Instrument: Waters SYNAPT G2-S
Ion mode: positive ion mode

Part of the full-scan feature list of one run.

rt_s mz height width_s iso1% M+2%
172 156.042 4.7e3 5 - -
172 906.253 4.2e3 7 88 80
172 321.057 4.1e3 4 - -
172 160.902 3.8e3 6 - -
172 321.130 3.8e3 7 - -
172 365.156 3.8e3 5 - -
172 104.107 3.4e3 5 - -
172 280.094 3.3e3 8 - -
172 666.600 3.3e3 6 25 -
172 340.392 3.1e3 8 30 -
172 719.518 3.0e3 5 - -
172 437.311 3.0e3 4 - -
172 346.309 2.7e3 8 - -
172 246.025 2.6e3 6 - -
172 258.279 2.5e3 8 - -
172 194.117 2.3e3 4 - -
172 733.534 2.2e3 7 - -
172 241.272 2.2e3 8 - -
172 131.002 2.1e3 6 - -
172 781.145 1.9e3 4 - -
172 705.495 1.8e3 4 - -
172 853.162 1.8e3 5 77 -
172 692.613 1.8e3 6 61 -
172 443.230 1.8e3 5 - -
172 779.148 1.7e3 5 74 -
172 617.145 1.7e3 5 - -
172 112.896 1.7e3 5 - -
172 629.310 1.7e3 6 - -
172 516.539 1.6e3 9 - -
172 855.163 1.6e3 6 - -
172 925.617 1.5e3 6 - -
172 633.436 1.3e3 3 - -
172 717.360 1.3e3 5 - -
172 327.076 1.3e3 5 - -
172 781.394 1.3e3 5 - -
172 737.365 1.2e3 5 - -
172 311.293 1.2e3 6 - -
172 913.466 1.2e3 7 - -
172 1057.695 1.2e3 6 - -
172 455.109 1.2e3 4 - -
172 460.475 1.1e3 6 - -
172 1189.774 1.1e3 8 - -
172 1089.570 1.0e3 5 - -
172 649.309 8.4e2 6 - -
172 804.484 6.5e2 5 - -
173 409.181 3.5e3 7 - -
173 1014.672 2.2e3 6 56 -
173 185.103 1.5e3 4 - -
173 318.278 1.3e3 6 - -
173 695.634 1.3e3 7 - -
173 1145.749 1.2e3 6 - -
173 533.340 1.1e3 7 - -
173 258.109 1.1e3 6 - -
173 1101.724 1.1e3 7 - -
173 743.437 9.6e2 6 - -
174 252.027 2.4e3 3 - -
174 1061.558 9.5e2 7 - -
175 667.139 6.6e3 6 - -
175 651.164 6.4e3 5 - -
175 149.993 4.0e3 8 - -
175 158.030 3.9e3 6 - -
175 683.114 3.8e3 8 - -
175 572.047 2.9e3 4 - -
175 418.998 2.6e3 4 - -
175 556.073 2.1e3 4 - -
175 635.190 1.8e3 4 - -
175 420.994 1.6e3 4 - -
175 558.071 1.1e3 4 - -
175 434.971 8.9e2 5 - -
175 613.179 7.2e2 6 - -
175 174.005 6.5e2 8 - -
175 645.976 5.9e2 8 - -
176 307.108 6.6e3 9 14 -
176 476.124 6.3e3 8 - -
176 165.967 3.5e3 12 - -
176 152.022 3.4e3 12 - -
176 154.059 3.0e3 12 - -
176 189.978 1.2e3 4 - -
176 321.038 1.1e3 5 - -
176 289.099 7.3e2 5 - -
176 837.168 6.7e2 7 - -
177 454.143 4.2e3 7 - -
177 115.050 4.2e3 12 - -
177 152.019 2.9e3 7 - -
177 436.132 2.8e3 8 - -
177 470.115 2.7e3 7 - -
177 588.020 1.6e3 8 - -
177 452.106 1.4e3 7 - -
177 814.172 1.2e3 5 - -
177 607.196 8.2e2 6 - -
177 460.155 8.1e2 5 - -
177 817.002 5.6e2 5 - -
177 663.120 4.8e2 7 - -
177 989.215 4.6e2 6 - -
177 910.097 4.1e2 6 - -
178 170.033 5.8e3 13 - -
178 239.092 2.3e3 6 - -
178 198.019 1.1e3 10 - -
178 398.173 7.1e2 6 - -
178 830.148 6.6e2 6 - -
